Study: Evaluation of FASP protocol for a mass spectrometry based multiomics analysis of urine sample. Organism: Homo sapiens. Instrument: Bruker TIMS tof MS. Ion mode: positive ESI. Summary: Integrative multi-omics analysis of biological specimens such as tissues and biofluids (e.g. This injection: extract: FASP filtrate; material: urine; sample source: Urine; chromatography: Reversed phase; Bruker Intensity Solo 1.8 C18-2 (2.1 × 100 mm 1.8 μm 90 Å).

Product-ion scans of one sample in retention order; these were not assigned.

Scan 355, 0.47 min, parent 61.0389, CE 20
51.490 | 100

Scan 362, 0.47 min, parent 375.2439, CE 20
94.963 | 3; 249.105 | 15; 254.931 | 16; 292.873 | 3; 292.962 | 9; 365.803 | 3; 375.246 | 100

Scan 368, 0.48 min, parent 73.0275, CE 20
41.906 | 100; 44.740 | 100; 47.834 | 100; 68.171 | 100

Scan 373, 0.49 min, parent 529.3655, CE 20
54.969 | 22; 71.086 | 63; 74.089 | 22; 97.884 | 22; 112.107 | 22; 164.826 | 22; 193.066 | 22; 235.123 | 22; 247.941 | 22; 248.203 | 85; 251.752 | 22; 286.198 | 22; 451.844 | 100; 529.371 | 76

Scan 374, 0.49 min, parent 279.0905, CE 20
55.933 | 100; 70.941 | 46; 89.961 | 60; 100.931 | 45; 112.984 | 52; 117.935 | 51; 140.988 | 46; 142.973 | 54; 144.958 | 91; 153.951 | 53; 158.971 | 91; 159.953 | 43; 160.958 | 58; 192.001 | 48

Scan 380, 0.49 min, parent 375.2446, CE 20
53.010 | 18; 89.962 | 18; 113.114 | 18; 120.137 | 18; 201.108 | 67; 249.110 | 98; 263.298 | 18; 281.923 | 18; 356.891 | 100; 363.924 | 18

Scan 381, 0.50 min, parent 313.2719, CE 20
41.039 | 17; 42.042 | 100; 48.785 | 17; 61.543 | 17; 81.133 | 17; 90.771 | 17; 93.272 | 17; 102.618 | 17; 131.354 | 17; 142.460 | 17; 152.289 | 17; 302.877 | 17

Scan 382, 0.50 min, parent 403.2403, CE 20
53.976 | 25; 73.946 | 25; 93.091 | 25; 120.006 | 25; 126.944 | 100; 139.846 | 25; 161.076 | 25; 166.136 | 25; 205.228 | 25; 209.833 | 25; 273.167 | 25; 359.762 | 25

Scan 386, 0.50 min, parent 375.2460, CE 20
67.944 | 5; 71.083 | 56; 84.864 | 5; 116.152 | 5; 150.942 | 5; 200.856 | 20; 212.047 | 5; 251.306 | 5; 259.800 | 5; 280.958 | 13; 301.282 | 5; 315.127 | 5; 370.338 | 5; 375.247 | 100

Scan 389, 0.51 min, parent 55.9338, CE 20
54.097 | 100

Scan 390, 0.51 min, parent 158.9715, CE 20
41.981 | 9; 51.939 | 48; 55.936 | 40; 56.942 | 100; 70.958 | 22; 72.937 | 48; 78.960 | 9; 137.921 | 9; 142.175 | 9

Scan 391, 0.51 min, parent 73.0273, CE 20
41.115 | 6; 43.571 | 7; 55.934 | 100

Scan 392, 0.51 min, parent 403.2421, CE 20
82.984 | 28; 154.110 | 28; 277.983 | 28; 288.180 | 28; 297.206 | 28; 319.916 | 28; 363.807 | 28; 403.241 | 100

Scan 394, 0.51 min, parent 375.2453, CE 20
160.926 | 7; 170.012 | 7; 195.181 | 7; 209.938 | 8; 213.933 | 7; 226.996 | 7; 258.078 | 16; 303.227 | 7; 323.231 | 7; 364.791 | 7; 369.951 | 7; 375.248 | 100

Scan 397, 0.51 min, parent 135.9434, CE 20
53.856 | 100; 55.128 | 100; 78.145 | 100; 93.485 | 100; 99.808 | 100; 111.001 | 100

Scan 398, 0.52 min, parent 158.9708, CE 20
55.933 | 32; 55.945 | 42; 56.942 | 89; 63.993 | 12; 70.956 | 100; 127.072 | 12; 153.985 | 12

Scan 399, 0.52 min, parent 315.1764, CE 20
45.033 | 100; 162.959 | 15; 196.146 | 50; 209.872 | 84; 210.968 | 44; 220.250 | 15; 223.768 | 15; 253.060 | 15; 297.041 | 34

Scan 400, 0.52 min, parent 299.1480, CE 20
55.053 | 100; 194.970 | 33; 197.198 | 33; 198.126 | 33; 257.239 | 41; 261.056 | 33; 270.777 | 37

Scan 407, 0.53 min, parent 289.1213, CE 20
53.940 | 100; 61.886 | 15; 187.025 | 60; 190.064 | 15; 209.936 | 42; 226.816 | 15; 230.908 | 62; 246.984 | 40; 261.180 | 15; 266.136 | 15; 281.174 | 15; 289.123 | 67

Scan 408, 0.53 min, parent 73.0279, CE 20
50.908 | 100; 54.693 | 100; 55.177 | 100

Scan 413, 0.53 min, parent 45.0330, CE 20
40.848 | 19; 42.571 | 19; 45.033 | 100

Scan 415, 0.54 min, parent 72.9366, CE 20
52.999 | 20; 55.933 | 100; 67.686 | 20

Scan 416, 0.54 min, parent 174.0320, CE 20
69.968 | 100; 89.144 | 100; 96.793 | 100; 117.543 | 100

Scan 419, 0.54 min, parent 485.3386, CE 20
45.033 | 100; 55.997 | 6; 77.074 | 6; 92.935 | 6; 141.004 | 6; 148.965 | 6; 157.953 | 26; 177.113 | 32; 188.869 | 6; 193.940 | 6; 258.909 | 6; 331.053 | 21; 359.204 | 16; 427.878 | 23

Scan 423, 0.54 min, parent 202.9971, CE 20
46.076 | 19; 55.932 | 77; 70.918 | 94; 74.944 | 19; 85.063 | 100; 127.010 | 19; 141.138 | 19; 145.857 | 19; 156.818 | 19; 180.231 | 19

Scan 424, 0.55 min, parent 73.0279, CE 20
42.768 | 24; 49.154 | 24; 51.484 | 24; 55.934 | 100; 56.849 | 24; 70.611 | 24

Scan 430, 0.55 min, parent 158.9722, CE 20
56.940 | 100; 78.512 | 10; 79.440 | 10; 86.298 | 10; 123.241 | 10; 136.476 | 10; 142.419 | 10; 156.621 | 10

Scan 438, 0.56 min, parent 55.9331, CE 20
40.200 | 100; 43.925 | 100; 44.385 | 100; 44.897 | 100

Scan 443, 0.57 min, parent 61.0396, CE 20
59.929 | 100

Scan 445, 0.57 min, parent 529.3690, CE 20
45.033 | 68; 152.056 | 100; 156.035 | 18; 165.089 | 90; 176.938 | 18; 250.885 | 18; 378.806 | 18; 400.290 | 18; 476.719 | 18; 490.242 | 18; 493.865 | 68

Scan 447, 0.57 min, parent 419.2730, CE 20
89.112 | 22; 90.898 | 22; 162.820 | 22; 164.971 | 22; 219.894 | 100; 265.824 | 90; 278.043 | 22; 289.842 | 22; 357.854 | 70; 402.841 | 22; 419.273 | 22

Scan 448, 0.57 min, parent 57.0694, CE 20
47.545 | 100

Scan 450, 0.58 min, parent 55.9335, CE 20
55.933 | 100

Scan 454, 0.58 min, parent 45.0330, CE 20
41.164 | 100

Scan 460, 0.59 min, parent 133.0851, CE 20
45.032 | 100; 47.321 | 17; 55.157 | 17; 56.057 | 89; 96.805 | 17; 117.238 | 17

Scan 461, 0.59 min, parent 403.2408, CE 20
120.948 | 17; 170.114 | 17; 206.008 | 17; 234.275 | 17; 237.888 | 17; 261.323 | 17; 265.096 | 17; 301.898 | 83; 325.935 | 100; 403.236 | 38

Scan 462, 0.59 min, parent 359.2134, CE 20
121.092 | 38; 224.172 | 17; 312.323 | 46; 359.211 | 100

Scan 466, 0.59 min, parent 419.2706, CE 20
52.977 | 12; 57.070 | 100; 67.974 | 12; 141.819 | 12; 142.058 | 62; 192.888 | 58; 226.035 | 12; 255.180 | 12; 265.978 | 12; 300.758 | 12; 305.808 | 45; 311.286 | 32; 350.697 | 12; 419.274 | 43

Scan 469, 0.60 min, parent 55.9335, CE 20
44.050 | 11; 55.933 | 100

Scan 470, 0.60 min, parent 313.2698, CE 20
46.908 | 26; 103.141 | 26; 149.017 | 26; 173.153 | 100; 208.953 | 94; 233.974 | 59; 247.904 | 26; 288.244 | 26

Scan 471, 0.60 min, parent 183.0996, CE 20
46.050 | 100; 46.865 | 100; 57.954 | 100; 83.409 | 100; 92.838 | 100; 122.749 | 100; 137.797 | 100; 147.902 | 100

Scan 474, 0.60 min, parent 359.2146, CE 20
47.951 | 13; 122.020 | 13; 133.080 | 13; 134.086 | 76; 134.996 | 13; 190.155 | 13; 193.910 | 86; 221.989 | 63; 255.743 | 13; 266.917 | 47; 341.303 | 56; 352.058 | 13; 359.217 | 100

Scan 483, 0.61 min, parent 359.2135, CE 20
61.040 | 100; 83.020 | 44; 88.943 | 10; 177.876 | 10; 188.842 | 33; 253.048 | 10; 260.046 | 10; 261.831 | 10; 312.068 | 10; 333.099 | 10; 343.337 | 10; 359.217 | 55

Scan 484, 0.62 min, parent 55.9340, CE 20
40.622 | 14; 40.880 | 14; 43.427 | 14; 55.934 | 100

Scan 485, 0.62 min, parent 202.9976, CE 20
45.066 | 100; 56.975 | 100; 71.063 | 100; 90.910 | 100

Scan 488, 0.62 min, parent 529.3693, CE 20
57.071 | 100; 69.992 | 14; 88.048 | 92; 122.836 | 14; 147.082 | 38; 163.023 | 14; 165.861 | 14; 193.116 | 53; 204.175 | 14; 254.783 | 23; 279.705 | 14; 411.237 | 42; 470.910 | 36; 496.119 | 33

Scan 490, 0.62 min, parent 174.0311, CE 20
44.092 | 100; 61.459 | 100; 75.064 | 100; 82.549 | 100; 85.142 | 100; 114.218 | 100; 132.758 | 100; 153.299 | 100

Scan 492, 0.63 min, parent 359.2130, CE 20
72.045 | 16; 93.892 | 16; 109.098 | 100; 123.017 | 16; 132.904 | 96; 146.811 | 16; 231.010 | 16; 255.255 | 16; 273.715 | 20; 283.265 | 45; 283.927 | 16; 299.939 | 53; 300.799 | 16; 341.300 | 22

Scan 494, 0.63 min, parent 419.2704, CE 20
73.027 | 100; 132.865 | 67; 160.974 | 16; 205.927 | 17; 215.873 | 16; 223.827 | 71; 300.083 | 16; 339.364 | 16; 379.100 | 16; 385.076 | 16; 419.272 | 84

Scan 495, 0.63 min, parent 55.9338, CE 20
52.317 | 16; 55.935 | 100

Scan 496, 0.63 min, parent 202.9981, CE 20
58.002 | 16; 114.952 | 100; 121.059 | 16; 162.088 | 27; 174.087 | 91; 177.809 | 16

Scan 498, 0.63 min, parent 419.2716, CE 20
69.102 | 15; 101.086 | 15; 120.023 | 15; 170.163 | 15; 177.055 | 15; 230.881 | 15; 233.070 | 45; 246.754 | 15; 280.870 | 55; 297.041 | 15; 318.846 | 15; 348.200 | 15; 419.275 | 100

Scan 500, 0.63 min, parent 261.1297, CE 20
193.079 | 24; 198.983 | 100; 219.842 | 24; 227.045 | 24; 233.257 | 24; 261.127 | 76

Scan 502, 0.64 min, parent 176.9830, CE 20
42.984 | 60; 43.054 | 100; 74.988 | 11; 115.869 | 11; 149.161 | 11; 153.907 | 11

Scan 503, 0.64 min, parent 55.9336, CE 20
40.880 | 13; 46.727 | 13; 46.796 | 13; 48.576 | 13; 49.766 | 13; 53.938 | 38; 55.934 | 100

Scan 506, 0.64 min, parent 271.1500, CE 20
44.013 | 70; 45.033 | 83; 45.982 | 14; 55.938 | 64; 97.026 | 69; 103.053 | 47; 135.069 | 14; 151.038 | 14; 152.931 | 58; 194.939 | 17; 217.009 | 16; 224.978 | 14; 254.247 | 77; 255.251 | 100

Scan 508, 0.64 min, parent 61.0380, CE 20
42.781 | 100; 48.086 | 100

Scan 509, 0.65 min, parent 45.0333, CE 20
44.013 | 100

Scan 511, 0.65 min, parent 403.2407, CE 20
61.039 | 69; 135.168 | 13; 187.184 | 13; 206.080 | 13; 287.867 | 39; 309.013 | 13; 326.131 | 13; 343.194 | 45; 351.304 | 13; 385.252 | 35; 403.243 | 100

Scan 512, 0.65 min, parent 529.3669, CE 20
43.018 | 100; 45.031 | 73; 55.915 | 20; 83.021 | 20; 95.053 | 20; 119.858 | 20; 155.945 | 20; 189.791 | 20; 204.764 | 20; 298.063 | 69; 330.923 | 76; 349.806 | 58; 403.221 | 38; 404.699 | 27

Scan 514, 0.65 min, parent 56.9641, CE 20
44.485 | 43; 53.451 | 43; 56.963 | 100

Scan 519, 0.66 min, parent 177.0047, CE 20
53.910 | 12; 56.942 | 76; 56.964 | 100; 97.003 | 12; 104.997 | 12; 131.001 | 59; 137.141 | 12; 137.977 | 84; 162.080 | 64

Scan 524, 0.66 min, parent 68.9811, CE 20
54.455 | 100; 55.219 | 100; 60.997 | 100

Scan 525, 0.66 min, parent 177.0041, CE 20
40.969 | 28; 46.839 | 5; 54.655 | 5; 56.964 | 100; 58.952 | 24; 73.571 | 5; 82.980 | 18; 98.971 | 27; 113.275 | 5; 113.995 | 25; 149.305 | 5; 156.383 | 5

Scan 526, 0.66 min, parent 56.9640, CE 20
40.984 | 6; 46.839 | 6; 47.071 | 6; 52.840 | 6; 56.964 | 100

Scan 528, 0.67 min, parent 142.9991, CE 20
40.904 | 5; 40.970 | 100; 46.657 | 5; 50.820 | 5; 56.965 | 46; 57.934 | 14; 59.600 | 5; 60.793 | 5; 61.889 | 5; 71.952 | 89; 80.669 | 5; 84.960 | 39; 102.003 | 18; 117.039 | 16

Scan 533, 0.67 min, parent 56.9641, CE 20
43.857 | 7; 45.710 | 7; 56.964 | 100

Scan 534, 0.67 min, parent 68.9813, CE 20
44.092 | 100; 48.751 | 100

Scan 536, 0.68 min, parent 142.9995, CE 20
40.969 | 100; 42.880 | 3; 56.964 | 61; 71.951 | 13; 72.397 | 3; 72.764 | 3; 74.080 | 3; 74.379 | 3; 84.959 | 72; 121.576 | 3; 123.953 | 3; 128.374 | 3; 132.011 | 12; 132.022 | 3

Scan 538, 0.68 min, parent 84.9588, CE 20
40.970 | 100; 42.985 | 4; 55.956 | 4; 56.964 | 23; 71.951 | 76; 84.959 | 5

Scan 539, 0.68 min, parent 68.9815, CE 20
45.066 | 100; 50.335 | 100

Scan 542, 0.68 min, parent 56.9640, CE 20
45.812 | 1; 56.964 | 100

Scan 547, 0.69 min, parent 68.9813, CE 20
46.759 | 100; 53.120 | 100; 54.634 | 100; 54.671 | 100; 55.037 | 100

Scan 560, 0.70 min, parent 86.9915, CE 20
44.962 | 45; 68.982 | 100; 73.947 | 14; 86.992 | 52

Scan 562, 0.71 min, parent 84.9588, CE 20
40.970 | 100; 55.956 | 3; 56.964 | 38; 71.952 | 42; 84.958 | 7

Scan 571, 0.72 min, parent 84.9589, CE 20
40.969 | 100; 55.956 | 2; 56.964 | 20; 71.952 | 42; 84.960 | 4

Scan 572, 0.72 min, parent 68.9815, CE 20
68.982 | 100

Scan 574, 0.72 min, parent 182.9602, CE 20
40.987 | 100; 56.965 | 43; 64.974 | 33; 98.978 | 33; 105.000 | 35; 109.962 | 71; 110.958 | 31; 124.988 | 32; 126.089 | 35; 126.969 | 41; 135.001 | 60; 135.049 | 34; 162.994 | 59; 163.991 | 43

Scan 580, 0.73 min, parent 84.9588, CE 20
40.969 | 100; 55.956 | 3; 56.964 | 24; 71.951 | 40; 84.958 | 2

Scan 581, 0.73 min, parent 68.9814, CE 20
42.364 | 100; 52.844 | 100

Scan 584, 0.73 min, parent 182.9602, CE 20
40.970 | 39; 65.971 | 29; 83.033 | 57; 83.982 | 35; 84.957 | 61; 86.992 | 29; 108.961 | 100; 109.962 | 23; 127.024 | 28; 127.970 | 39; 134.996 | 42; 162.993 | 35; 163.044 | 64; 163.991 | 27

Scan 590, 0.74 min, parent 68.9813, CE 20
40.988 | 100; 41.518 | 16

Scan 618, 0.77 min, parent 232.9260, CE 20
40.970 | 44; 40.978 | 88; 42.369 | 10; 43.239 | 10; 45.914 | 10; 46.653 | 10; 47.398 | 10; 84.081 | 48; 84.958 | 53; 140.917 | 100; 145.015 | 52; 153.499 | 11; 172.131 | 32; 193.912 | 32

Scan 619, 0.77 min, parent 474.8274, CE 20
84.958 | 8; 90.976 | 8; 140.916 | 49; 170.926 | 23; 175.363 | 10; 182.959 | 9; 185.915 | 10; 198.938 | 62; 214.915 | 100; 344.874 | 26; 362.886 | 15; 442.880 | 14; 458.844 | 10; 474.824 | 10

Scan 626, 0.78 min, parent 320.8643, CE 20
40.961 | 61; 84.958 | 100; 125.940 | 30; 126.934 | 25; 182.959 | 18; 199.939 | 45; 200.935 | 77; 202.931 | 19; 214.917 | 20; 216.949 | 25; 217.950 | 35; 218.945 | 42; 234.973 | 16; 274.986 | 14

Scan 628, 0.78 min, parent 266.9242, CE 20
40.969 | 82; 43.018 | 100; 142.999 | 100; 177.005 | 59; 182.131 | 18; 216.950 | 63; 235.962 | 71; 240.952 | 96; 254.103 | 61; 258.960 | 96

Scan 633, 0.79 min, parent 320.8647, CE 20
84.959 | 90; 122.923 | 46; 124.920 | 28; 124.938 | 31; 126.935 | 24; 158.923 | 26; 199.942 | 55; 200.938 | 68; 217.948 | 28; 218.947 | 44; 234.959 | 100; 235.959 | 24; 238.951 | 39; 254.969 | 27

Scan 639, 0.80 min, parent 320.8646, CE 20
40.960 | 44; 122.923 | 66; 182.959 | 38; 198.938 | 29; 199.940 | 53; 200.933 | 100; 202.931 | 32; 217.947 | 30; 220.941 | 30; 233.065 | 30; 234.959 | 38; 235.959 | 80; 236.954 | 31; 238.949 | 53

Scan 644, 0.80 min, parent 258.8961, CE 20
40.961 | 15; 40.970 | 14; 68.015 | 10; 71.950 | 11; 84.958 | 100; 122.922 | 13; 124.939 | 24; 125.937 | 13; 158.925 | 9; 188.952 | 14; 198.938 | 50; 206.965 | 10; 234.957 | 34; 236.953 | 12

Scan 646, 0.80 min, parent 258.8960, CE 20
40.970 | 60; 84.959 | 100; 142.999 | 26; 170.946 | 20; 190.951 | 22; 198.937 | 52; 207.964 | 25; 216.948 | 63; 217.948 | 20; 218.944 | 23; 234.957 | 65; 235.959 | 26; 236.958 | 40; 252.967 | 31

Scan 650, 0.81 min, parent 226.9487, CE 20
63.667 | 17; 67.147 | 17; 71.060 | 17; 78.012 | 17; 106.371 | 17; 127.373 | 17; 140.967 | 100; 143.222 | 17; 175.186 | 17; 200.591 | 17
